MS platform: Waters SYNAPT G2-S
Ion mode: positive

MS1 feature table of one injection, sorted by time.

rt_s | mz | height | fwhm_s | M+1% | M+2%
479 | 562.286 | 5.6e3 | 16 | - | -
479 | 512.210 | 5.5e3 | 5 | - | -
479 | 506.255 | 4.0e3 | 7 | - | -
479 | 584.268 | 3.8e3 | 14 | - | -
479 | 499.217 | 3.7e3 | 6 | - | -
479 | 777.609 | 3.6e3 | 4 | 76 | -
479 | 458.241 | 2.2e3 | 6 | - | -
479 | 529.242 | 1.9e3 | 6 | - | -
479 | 633.291 | 1.7e3 | 7 | - | -
479 | 544.233 | 1.4e3 | 9 | - | -
480 | 778.010 | 9.1e3 | 6 | - | -
480 | 435.221 | 8.9e3 | 11 | 39 | -
480 | 778.212 | 8.3e3 | 6 | - | -
480 | 623.281 | 5.1e3 | 6 | - | -
480 | 648.176 | 4.7e3 | 5 | - | -
480 | 972.263 | 3.1e3 | 5 | - | -
480 | 972.013 | 3.0e3 | 4 | 93 | -
480 | 645.335 | 2.9e3 | 3 | 113 | -
480 | 457.204 | 2.1e3 | 7 | - | -
480 | 645.838 | 2.0e3 | 5 | - | -
480 | 495.268 | 1.6e3 | 4 | - | -
480 | 776.394 | 1.3e3 | 6 | - | -
480 | 592.271 | 1.2e3 | 5 | - | -
480 | 488.215 | 1.2e3 | 5 | - | -
481 | 833.468 | 4.5e3 | 4 | - | -
481 | 279.170 | 4.5e3 | 10 | - | -
481 | 626.298 | 4.0e3 | 4 | - | -
481 | 365.105 | 3.6e3 | 37 | - | -
481 | 344.146 | 2.6e3 | 4 | - | -
481 | 485.204 | 2.5e3 | 13 | - | -
481 | 556.009 | 2.3e3 | 5 | - | -
481 | 686.349 | 1.9e3 | 5 | - | -
481 | 638.269 | 1.7e3 | 8 | - | -
481 | 723.364 | 1.5e3 | 8 | - | -
481 | 164.920 | 1.4e3 | 9 | - | -
481 | 695.313 | 1.1e3 | 5 | - | -
482 | 146.061 | 2.2e3 | 5 | - | -
482 | 684.349 | 1.7e3 | 6 | - | -
483 | 776.214 | 8.2e3 | 5 | - | -
483 | 449.236 | 7.8e3 | 7 | - | -
483 | 450.242 | 7.2e3 | 4 | - | -
483 | 827.640 | 5.1e3 | 4 | - | -
483 | 776.612 | 4.0e3 | 4 | - | -
483 | 969.766 | 3.4e3 | 4 | 79 | -
483 | 828.041 | 2.9e3 | 4 | - | -
483 | 820.834 | 2.7e3 | 4 | - | -
483 | 1025.037 | 2.5e3 | 4 | - | -
483 | 593.304 | 2.4e3 | 4 | - | -
483 | 1034.047 | 2.3e3 | 4 | - | -
483 | 280.096 | 1.3e3 | 14 | - | -
484 | 799.030 | 8.3e3 | 4 | - | -
484 | 776.012 | 7.9e3 | 4 | - | -
484 | 798.629 | 7.5e3 | 4 | - | -
484 | 397.080 | 7.4e3 | 4 | - | -
484 | 776.413 | 7.0e3 | 6 | - | -
484 | 1025.539 | 5.7e3 | 6 | - | -
484 | 798.427 | 4.8e3 | 4 | - | -
484 | 799.231 | 4.3e3 | 4 | - | -
484 | 775.810 | 4.3e3 | 4 | 54 | -
484 | 827.437 | 4.2e3 | 4 | - | -
484 | 1025.291 | 3.8e3 | 4 | 124 | -
484 | 437.180 | 3.7e3 | 5 | - | -
484 | 197.128 | 3.4e3 | 7 | - | -
484 | 1026.038 | 3.0e3 | 4 | - | -
484 | 430.140 | 2.9e3 | 5 | - | -
484 | 471.245 | 2.7e3 | 8 | - | -
484 | 1031.285 | 2.1e3 | 4 | - | -
484 | 570.258 | 1.8e3 | 9 | - | -
485 | 128.053 | 8.6e3 | 7 | - | -
485 | 469.206 | 8.2e3 | 8 | - | -
485 | 495.223 | 6.7e3 | 7 | - | -
485 | 243.088 | 6.2e3 | 5 | - | -
485 | 463.253 | 5.6e3 | 11 | - | -
485 | 842.042 | 5.4e3 | 6 | - | -
485 | 347.082 | 5.3e3 | 6 | - | -
485 | 220.043 | 4.1e3 | 6 | - | -
485 | 507.277 | 4.1e3 | 8 | - | -
485 | 177.103 | 3.8e3 | 6 | - | -
485 | 473.241 | 2.6e3 | 5 | - | -
485 | 307.111 | 2.2e3 | 4 | - | -
485 | 136.076 | 2.2e3 | 11 | - | -
486 | 524.213 | 8.3e3 | 5 | - | -
486 | 526.227 | 8.2e3 | 6 | - | -
486 | 1052.803 | 6.6e3 | 7 | 73 | -
486 | 1053.054 | 5.1e3 | 7 | - | -
486 | 540.243 | 3.0e3 | 9 | - | -
486 | 1058.547 | 2.1e3 | 9 | - | -
486 | 159.092 | 1.3e3 | 7 | - | -
488 | 455.190 | 3.7e3 | 6 | - | -
489 | 366.139 | 7.9e3 | 7 | - | -
489 | 494.268 | 6.6e3 | 6 | - | -
489 | 529.262 | 2.9e3 | 7 | - | -
490 | 247.144 | 9.0e3 | 4 | - | -
490 | 657.235 | 7.5e3 | 5 | - | -
490 | 454.110 | 6.4e3 | 4 | - | -
490 | 505.229 | 5.2e3 | 5 | - | -
490 | 292.102 | 4.4e3 | 8 | - | -
491 | 519.245 | 5.3e3 | 7 | - | -
491 | 1134.235 | 1.6e3 | 4 | - | -
492 | 475.252 | 4.6e3 | 5 | - | -
492 | 394.172 | 4.1e3 | 4 | - | -
503 | 1189.355 | 7.6e3 | 12 | - | -
505 | 1148.282 | 6.9e3 | 10 | - | -
510 | 1196.536 | 8.2e3 | 6 | - | -
532 | 274.092 | 4.9e3 | 12 | - | -
559 | 274.092 | 3.9e3 | 12 | - | -
565 | 357.088 | 3.9e3 | 7 | - | -
567 | 279.093 | 4.5e3 | 12 | - | -
567 | 217.064 | 4.4e3 | 6 | - | -
589 | 658.238 | 3.5e3 | 27 | - | -
592 | 366.139 | 3.7e3 | 75 | - | -
610 | 562.303 | 8.9e3 | 6 | 62 | -
610 | 584.316 | 6.7e3 | 6 | - | -
611 | 1089.874 | 7.9e3 | 8 | - | -
612 | 408.211 | 9.1e3 | 7 | - | -
618 | 274.092 | 2.2e3 | 5 | - | -
622 | 381.261 | 3.6e3 | 5 | - | -
622 | 658.238 | 2.9e3 | 16 | - | -
623 | 415.211 | 8.5e3 | 6 | - | -
630 | 1084.871 | 8.7e3 | 6 | - | -
630 | 540.305 | 4.6e3 | 7 | - | -
635 | 476.312 | 4.0e3 | 4 | - | -
636 | 532.279 | 6.6e3 | 6 | - | -
636 | 457.232 | 5.0e3 | 5 | - | -
636 | 266.639 | 3.8e3 | 5 | - | -
637 | 383.218 | 2.8e3 | 5 | - | -
638 | 504.305 | 4.6e3 | 4 | - | -
638 | 658.237 | 2.7e3 | 31 | - | -
639 | 385.234 | 3.0e3 | 6 | - | -
644 | 301.075 | 2.3e3 | 28 | - | -
651 | 507.246 | 9.0e3 | 5 | - | -
651 | 104.107 | 6.8e3 | 6 | - | -
651 | 184.073 | 4.7e3 | 6 | - | -
661 | 459.247 | 4.7e3 | 4 | - | -
664 | 783.570 | 1.7e3 | 5 | - | -
666 | 397.291 | 5.3e3 | 5 | - | -
666 | 1078.957 | 1.8e3 | 10 | - | -
667 | 315.156 | 5.5e3 | 8 | - | -
667 | 614.333 | 3.4e3 | 5 | - | -
670 | 526.285 | 7.3e3 | 7 | 70 | -
670 | 548.294 | 6.0e3 | 7 | 56 | -
670 | 269.208 | 5.2e3 | 5 | - | -
671 | 504.268 | 9.0e3 | 8 | 55 | -
671 | 357.261 | 7.9e3 | 6 | - | -
671 | 985.548 | 5.5e3 | 7 | 54 | -
671 | 240.099 | 2.2e3 | 4 | - | -
672 | 941.524 | 9.2e3 | 6 | 50 | -
672 | 570.354 | 7.5e3 | 3 | - | -
673 | 1199.595 | 1.9e3 | 10 | - | -
674 | 438.229 | 7.8e3 | 6 | 47 | -
674 | 399.249 | 6.7e3 | 4 | - | -
674 | 804.487 | 5.7e3 | 5 | 51 | -
674 | 416.217 | 3.6e3 | 6 | 43 | -
674 | 848.514 | 3.3e3 | 4 | - | -
674 | 869.441 | 2.5e3 | 4 | - | -
674 | 321.240 | 1.3e3 | 7 | - | -
675 | 493.312 | 6.4e3 | 4 | - | -
675 | 825.416 | 3.7e3 | 6 | - | -
675 | 317.208 | 3.4e3 | 6 | - | -
675 | 445.254 | 3.0e3 | 6 | - | -
675 | 787.461 | 2.7e3 | 6 | - | -
676 | 760.461 | 7.9e3 | 6 | 46 | -
676 | 781.392 | 4.8e3 | 6 | 66 | -
676 | 743.435 | 3.8e3 | 7 | - | -
677 | 716.435 | 8.3e3 | 6 | 41 | -
677 | 737.366 | 5.5e3 | 6 | 42 | -
677 | 699.409 | 4.9e3 | 6 | 35 | -
677 | 351.099 | 4.9e3 | 4 | - | -
677 | 655.383 | 4.7e3 | 6 | - | -
677 | 149.023 | 4.2e3 | 4 | - | -
678 | 395.276 | 8.7e3 | 5 | - | -
678 | 672.409 | 6.8e3 | 5 | 46 | -
678 | 693.338 | 3.7e3 | 5 | - | -
678 | 458.419 | 1.8e3 | 14 | - | -
679 | 568.336 | 7.0e3 | 4 | - | -
679 | 628.383 | 3.9e3 | 4 | - | -
679 | 611.357 | 3.0e3 | 5 | - | -
681 | 501.260 | 4.2e3 | 5 | - | -
681 | 606.305 | 3.6e3 | 5 | - | -
681 | 240.099 | 3.3e3 | 5 | - | -
681 | 457.234 | 1.4e3 | 4 | - | -
682 | 533.339 | 9.3e3 | 5 | 70 | -
682 | 541.327 | 8.5e3 | 5 | - | -
682 | 104.107 | 7.1e3 | 7 | - | -
682 | 602.293 | 4.5e3 | 5 | 33 | -
682 | 273.665 | 4.0e3 | 5 | - | -
682 | 544.830 | 3.5e3 | 3 | - | -
682 | 140.543 | 2.8e3 | 5 | - | -
682 | 158.554 | 2.3e3 | 5 | - | -
682 | 149.548 | 1.9e3 | 5 | - | -
682 | 309.278 | 1.3e3 | 4 | - | -
683 | 438.297 | 6.6e3 | 4 | - | -
683 | 149.023 | 4.1e3 | 6 | - | -
685 | 594.352 | 8.7e3 | 4 | - | -
685 | 599.375 | 3.5e3 | 8 | 24 | -
685 | 329.173 | 1.1e3 | 10 | - | -
687 | 532.336 | 8.8e3 | 7 | - | -
687 | 693.475 | 1.1e3 | 11 | - | -
688 | 141.983 | 1.6e3 | 102 | - | -
688 | 140.068 | 1.2e3 | 34 | - | -
690 | 116.972 | 2.8e3 | 39 | - | -
690 | 118.967 | 1.4e3 | 18 | - | -
692 | 507.301 | 2.8e3 | 6 | 52 | -
692 | 939.594 | 1.4e3 | 28 | - | -
692 | 219.174 | 1.0e3 | 30 | - | -
693 | 485.289 | 4.4e3 | 4 | 68 | -
693 | 528.341 | 3.0e3 | 5 | - | -
693 | 679.458 | 2.5e3 | 4 | - | -
693 | 464.296 | 2.1e3 | 8 | - | -
693 | 365.105 | 1.3e3 | 43 | - | -
693 | 161.095 | 8.5e2 | 10 | - | -
694 | 463.276 | 7.0e3 | 6 | 46 | -
694 | 395.275 | 6.9e3 | 6 | 23 | -
694 | 530.356 | 6.1e3 | 4 | 34 | -
694 | 570.352 | 4.2e3 | 5 | 34 | -
694 | 635.433 | 3.7e3 | 4 | - | -
694 | 903.564 | 2.5e3 | 7 | - | -
695 | 859.536 | 6.2e3 | 6 | 41 | -
695 | 591.406 | 3.0e3 | 4 | - | -
695 | 355.283 | 1.8e3 | 6 | - | -
695 | 689.557 | 1.3e3 | 27 | - | -
695 | 460.798 | 1.0e3 | 5 | - | -
695 | 605.422 | 9.7e2 | 12 | - | -
695 | 453.291 | 8.4e2 | 8 | - | -
695 | 391.780 | 6.8e2 | 10 | - | -
696 | 274.654 | 2.8e3 | 4 | - | -
696 | 831.484 | 1.9e3 | 4 | - | -
696 | 319.224 | 1.8e3 | 16 | - | -
696 | 561.395 | 9.0e2 | 7 | - | -
697 | 397.236 | 7.7e3 | 5 | 41 | -
697 | 766.529 | 3.7e3 | 7 | - | -
697 | 787.458 | 3.2e3 | 5 | - | -
697 | 749.502 | 1.6e3 | 5 | - | -
697 | 793.540 | 1.2e3 | 11 | - | -
697 | 431.278 | 8.9e2 | 10 | - | -
698 | 743.431 | 4.4e3 | 5 | 44 | -
698 | 459.329 | 2.0e3 | 4 | - | -
698 | 228.233 | 1.6e3 | 4 | - | -
699 | 283.224 | 7.2e3 | 5 | - | -
699 | 722.503 | 5.8e3 | 5 | 38 | -
699 | 415.302 | 4.8e3 | 4 | - | -
699 | 525.337 | 4.3e3 | 5 | 30 | -
699 | 661.450 | 4.0e3 | 5 | - | -
699 | 705.476 | 2.4e3 | 5 | - | -
699 | 751.517 | 1.9e3 | 8 | - | -
699 | 363.275 | 1.4e3 | 33 | - | -
699 | 795.546 | 7.1e2 | 6 | - | -
699 | 804.550 | 6.9e2 | 23 | - | -
700 | 678.476 | 8.5e3 | 5 | 37 | -
700 | 699.406 | 7.0e3 | 5 | 31 | -
700 | 431.221 | 1.3e3 | 44 | - | -
700 | 387.252 | 1.3e3 | 19 | - | -
700 | 708.493 | 1.2e3 | 13 | - | -
700 | 297.240 | 8.5e2 | 12 | - | -
701 | 655.380 | 8.7e3 | 6 | 40 | -
701 | 617.424 | 5.0e3 | 6 | - | -
701 | 494.358 | 2.9e3 | 4 | - | -
701 | 706.508 | 1.5e3 | 5 | - | -
701 | 385.177 | 1.2e3 | 17 | - | -
701 | 443.240 | 7.0e2 | 14 | - | -
702 | 611.354 | 7.7e3 | 6 | 33 | -
702 | 573.398 | 5.4e3 | 6 | - | -
702 | 321.239 | 2.8e3 | 10 | - | -
702 | 664.467 | 1.9e3 | 14 | - | -
702 | 265.252 | 1.7e3 | 7 | - | -
702 | 323.254 | 1.7e3 | 9 | - | -
702 | 741.529 | 1.4e3 | 26 | - | -
702 | 345.237 | 9.0e2 | 7 | - | -
703 | 567.328 | 3.8e3 | 5 | 39 | -
703 | 529.372 | 3.5e3 | 5 | - | -
703 | 707.490 | 3.2e3 | 12 | - | -
703 | 786.598 | 1.2e3 | 13 | - | -
703 | 658.508 | 9.3e2 | 13 | - | -
705 | 558.351 | 5.6e3 | 5 | 29 | -
705 | 546.398 | 4.9e3 | 5 | 35 | -
705 | 485.346 | 2.2e3 | 6 | - | -
705 | 280.096 | 1.9e3 | 35 | - | -
705 | 822.480 | 1.6e3 | 22 | - | -
705 | 523.301 | 1.5e3 | 6 | - | -
705 | 956.571 | 1.2e3 | 29 | - | -
705 | 940.596 | 8.2e2 | 20 | - | -
706 | 663.464 | 5.1e3 | 14 | - | -
706 | 441.320 | 1.6e3 | 5 | - | -
706 | 331.224 | 1.5e3 | 4 | - | -
706 | 479.276 | 1.3e3 | 4 | - | -
707 | 375.249 | 5.2e3 | 5 | 23 | -
707 | 502.372 | 1.3e3 | 8 | - | -
707 | 435.249 | 1.0e3 | 4 | - | -
707 | 209.190 | 7.9e2 | 6 | - | -
707 | 806.506 | 6.9e2 | 19 | - | -
707 | 175.120 | 6.9e2 | 18 | - | -
708 | 955.568 | 2.0e3 | 23 | - | -
708 | 675.426 | 1.3e3 | 11 | - | -
708 | 385.185 | 1.3e3 | 7 | - | -
708 | 823.484 | 8.6e2 | 19 | - | -
708 | 460.299 | 8.1e2 | 11 | - | -
708 | 432.224 | 5.6e2 | 10 | - | -
708 | 341.264 | 5.4e2 | 10 | - | -
709 | 619.437 | 8.3e3 | 10 | 33 | -
709 | 614.481 | 1.1e3 | 9 | - | -
709 | 249.157 | 7.6e2 | 15 | - | -
710 | 644.350 | 1.3e3 | 5 | - | -
710 | 438.286 | 1.1e3 | 17 | 48 | -
710 | 570.456 | 8.4e2 | 16 | - | -
710 | 786.614 | 7.8e2 | 10 | - | -
710 | 479.328 | 5.8e2 | 5 | - | -
711 | 575.412 | 6.2e3 | 16 | 34 | -
711 | 562.326 | 3.9e3 | 4 | - | -
711 | 281.662 | 2.3e3 | 4 | - | -
711 | 273.673 | 2.0e3 | 4 | - | -
711 | 506.359 | 1.9e3 | 4 | - | -
711 | 622.339 | 1.5e3 | 5 | - | -
711 | 178.122 | 1.1e3 | 52 | - | -
711 | 136.087 | 6.2e2 | 6 | - | -
712 | 368.424 | 8.4e3 | 4 | 25 | -
712 | 468.295 | 2.0e3 | 4 | - | -
712 | 104.107 | 1.7e3 | 9 | - | -
712 | 600.324 | 1.7e3 | 6 | 76 | -
712 | 614.336 | 1.2e3 | 4 | - | -
712 | 118.035 | 5.7e2 | 15 | - | -
713 | 556.298 | 1.9e3 | 5 | 53 | -
713 | 578.313 | 1.6e3 | 5 | 83 | -
713 | 787.663 | 8.4e2 | 9 | - | -
713 | 746.597 | 7.7e2 | 9 | - | -
713 | 215.125 | 4.6e2 | 6 | - | -
714 | 416.273 | 1.3e3 | 9 | 50 | -
714 | 164.921 | 5.8e2 | 15 | - | -
714 | 188.070 | 4.8e2 | 12 | - | -
715 | 424.270 | 2.4e3 | 4 | 45 | -
715 | 534.285 | 1.4e3 | 7 | 67 | -
715 | 464.281 | 1.3e3 | 6 | - | -
715 | 811.637 | 1.0e3 | 16 | - | -
715 | 1001.558 | 9.3e2 | 4 | - | -
715 | 532.389 | 8.9e2 | 15 | - | -
715 | 735.569 | 7.1e2 | 30 | - | -
715 | 793.539 | 6.8e2 | 15 | - | -
715 | 217.104 | 6.7e2 | 7 | - | -
715 | 501.337 | 6.2e2 | 4 | - | -
715 | 397.329 | 5.3e2 | 6 | - | -
717 | 798.539 | 2.6e3 | 8 | 47 | -
717 | 781.524 | 2.1e3 | 5 | - | -
717 | 402.258 | 1.8e3 | 4 | - | -
717 | 809.580 | 1.7e3 | 12 | - | -
717 | 765.531 | 1.5e3 | 12 | - | -
717 | 697.449 | 1.1e3 | 8 | - | -
717 | 473.343 | 1.0e3 | 5 | - | -
717 | 512.273 | 9.8e2 | 4 | - | -
717 | 383.314 | 6.6e2 | 6 | - | -
717 | 756.552 | 6.4e2 | 12 | - | -
718 | 341.265 | 3.5e3 | 7 | - | -
718 | 737.498 | 2.8e3 | 5 | - | -
718 | 399.213 | 2.2e3 | 7 | - | -
718 | 429.317 | 2.0e3 | 6 | - | -
718 | 380.246 | 1.8e3 | 5 | - | -
718 | 372.165 | 8.1e2 | 56 | - | -
719 | 297.239 | 6.6e3 | 7 | 17 | -
719 | 721.505 | 2.8e3 | 10 | - | -
719 | 609.396 | 2.0e3 | 9 | - | -
719 | 451.302 | 1.6e3 | 4 | - | -
719 | 653.422 | 1.2e3 | 13 | - | -
719 | 394.260 | 1.2e3 | 15 | - | -
719 | 732.547 | 8.3e2 | 8 | - | -
719 | 406.172 | 4.6e2 | 9 | - | -
720 | 693.473 | 4.8e3 | 4 | 27 | -
720 | 550.384 | 2.8e3 | 5 | - | -
720 | 601.391 | 1.7e3 | 8 | 34 | -
720 | 913.506 | 1.3e3 | 6 | 62 | -
720 | 572.366 | 1.1e3 | 4 | - | -
720 | 228.231 | 5.8e2 | 6 | - | -
720 | 831.569 | 5.4e2 | 9 | - | -
721 | 649.447 | 8.1e3 | 4 | 32 | -
721 | 565.369 | 2.4e3 | 8 | 22 | -
721 | 665.421 | 1.3e3 | 4 | - | -
721 | 869.479 | 1.3e3 | 4 | - | -
721 | 423.307 | 9.0e2 | 6 | - | -
721 | 344.288 | 7.5e2 | 40 | - | -
721 | 679.485 | 5.5e2 | 15 | - | -
721 | 112.087 | 5.4e2 | 7 | - | -
722 | 482.323 | 6.1e3 | 5 | 25 | -
722 | 825.455 | 1.3e3 | 5 | - | -
722 | 812.607 | 1.2e3 | 13 | - | -
722 | 161.090 | 6.0e2 | 6 | - | -
723 | 543.343 | 8.2e3 | 4 | 57 | -
723 | 1070.717 | 6.9e3 | 4 | - | -
723 | 104.107 | 6.4e3 | 6 | - | -
723 | 274.673 | 5.1e3 | 5 | 22 | -
723 | 552.329 | 4.6e3 | 4 | - | -
723 | 592.344 | 4.6e3 | 5 | 42 | -
723 | 604.309 | 4.4e3 | 4 | - | -
723 | 627.469 | 3.5e3 | 4 | - | -
723 | 546.845 | 3.3e3 | 4 | - | -
723 | 554.331 | 3.0e3 | 4 | - | -
723 | 294.186 | 2.7e3 | 5 | 54 | -
723 | 290.648 | 2.7e3 | 5 | - | -
723 | 282.672 | 2.6e3 | 5 | - | -
723 | 608.322 | 2.6e3 | 5 | - | -
723 | 140.543 | 2.4e3 | 5 | - | -
723 | 600.467 | 2.3e3 | 4 | - | -
723 | 521.342 | 2.1e3 | 8 | - | -
723 | 158.553 | 1.9e3 | 5 | - | -
